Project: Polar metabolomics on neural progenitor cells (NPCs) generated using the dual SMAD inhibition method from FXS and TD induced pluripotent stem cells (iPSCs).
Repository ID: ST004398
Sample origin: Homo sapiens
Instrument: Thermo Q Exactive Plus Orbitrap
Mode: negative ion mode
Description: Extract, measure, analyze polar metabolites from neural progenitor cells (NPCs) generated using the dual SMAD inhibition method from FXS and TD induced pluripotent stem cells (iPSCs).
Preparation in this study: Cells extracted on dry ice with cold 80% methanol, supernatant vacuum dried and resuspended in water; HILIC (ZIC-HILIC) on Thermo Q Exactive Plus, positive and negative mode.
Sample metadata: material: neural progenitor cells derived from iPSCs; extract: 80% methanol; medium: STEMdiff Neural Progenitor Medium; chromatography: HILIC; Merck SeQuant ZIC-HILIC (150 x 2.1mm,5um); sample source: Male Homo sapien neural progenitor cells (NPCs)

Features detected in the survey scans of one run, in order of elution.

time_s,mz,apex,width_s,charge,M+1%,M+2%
533,118.003,5.4e5,14,-,-,-
533,142.040,5.4e5,20,-,-,-
533,237.089,5.4e5,21,-,-,-
533,176.082,5.2e5,18,-,-,-
533,169.051,5.1e5,20,-,-,-
533,230.104,5.1e5,20,1,6,-
533,232.084,5.1e5,13,-,-,-
533,255.100,4.9e5,19,-,-,-
533,229.084,4.9e5,19,-,-,-
533,239.105,4.9e5,21,-,-,-
533,241.084,4.9e5,20,-,-,-
533,226.073,4.7e5,20,-,-,-
533,115.029,4.4e5,17,-,-,-
533,153.030,4.4e5,28,-,-,-
533,180.077,4.3e5,21,-,-,-
533,185.046,4.2e5,18,-,-,-
533,188.093,4.2e5,25,-,-,-
533,244.084,4.2e5,10,-,-,-
533,190.061,4.0e5,23,-,-,-
533,172.051,4.0e5,18,-,-,-
533,84.019,4.0e5,16,-,-,-
533,165.041,3.7e5,18,-,-,-
533,230.068,3.7e5,11,-,-,-
533,207.088,3.6e5,18,-,-,-
533,95.060,3.6e5,83,-,-,-
533,119.035,3.6e5,17,-,-,-
533,141.066,3.6e5,18,-,-,-
533,144.019,3.5e5,11,-,-,-
533,170.046,3.5e5,20,-,-,-
533,212.057,3.4e5,21,-,-,-
533,93.044,3.2e5,17,-,-,-
533,267.100,3.2e5,10,-,-,-
533,153.066,3.1e5,16,-,-,-
533,215.093,3.1e5,21,-,-,-
533,178.073,3.0e5,16,-,-,-
533,227.105,3.0e5,20,1,6,-
533,188.082,3.0e5,10,-,-,-
533,139.061,2.9e5,7,-,-,-
533,164.057,2.8e5,14,-,-,-
533,269.116,2.8e5,23,-,-,-
533,85.003,2.7e5,10,-,-,-
533,125.071,2.7e5,11,-,-,-
533,160.070,2.6e5,23,-,-,-
533,227.068,2.6e5,12,-,-,-
533,234.099,2.6e5,7,-,-,-
533,186.041,2.4e5,18,-,-,-
533,192.088,2.4e5,16,-,-,-
533,245.079,2.2e5,7,-,-,-
533,222.078,2.2e5,6,-,-,-
533,226.084,2.1e5,3,-,-,-
533,231.100,2.1e5,10,-,-,-
533,284.127,2.1e5,4,-,-,-
533,179.093,2.1e5,7,-,-,-
533,204.052,2.1e5,18,-,-,-
533,214.109,2.0e5,13,-,-,-
533,215.057,2.0e5,13,-,-,-
533,238.084,2.0e5,18,-,-,-
533,254.105,2.0e5,20,-,-,-
533,270.111,2.0e5,15,-,-,-
533,273.111,1.8e5,21,-,-,-
533,215.105,1.8e5,11,-,-,-
533,192.041,1.8e5,11,-,-,-
533,238.073,1.8e5,20,-,-,-
533,206.057,1.7e5,8,-,-,-
533,245.115,1.4e5,20,-,-,-
533,223.083,1.3e5,8,-,-,-
533,312.122,1.3e5,18,-,-,-
533,234.063,1.3e5,7,-,-,-
533,252.089,1.2e5,21,-,-,-
533,256.095,1.5e5,25,-,-,-
533,354.073,1.4e5,8,-,-,-
534,138.030,1.0e6,23,-,-,-
534,184.062,9.8e5,24,-,-,-
534,123.019,9.6e5,23,-,-,-
534,135.055,9.3e5,23,-,-,-
534,120.019,9.2e5,18,-,-,-
534,139.050,8.9e5,18,-,-,-
534,183.067,8.1e5,21,-,-,-
534,96.055,7.8e5,28,-,-,-
534,140.045,7.6e5,17,-,-,-
534,164.082,7.3e5,27,-,-,-
534,179.056,7.2e5,20,-,-,-
534,196.062,7.0e5,20,-,-,-
534,205.072,7.0e5,20,-,-,-
534,174.077,6.8e5,18,-,-,-
534,185.082,6.8e5,23,-,-,-
534,151.050,6.5e5,23,-,-,-
534,159.030,6.5e5,27,-,-,-
534,156.056,6.1e5,21,-,-,-
534,151.061,6.0e5,20,-,-,-
534,104.024,6.0e5,14,-,-,-
534,203.057,5.3e5,23,-,-,-
534,135.019,5.1e5,18,-,-,-
534,76.003,5.1e5,17,-,-,-
534,155.035,4.9e5,18,-,-,-
534,97.003,4.8e5,18,-,-,-
534,149.035,4.5e5,17,-,-,-
534,217.073,4.1e5,20,-,-,-
534,126.030,4.0e5,18,-,-,-
534,147.055,4.0e5,14,-,-,-
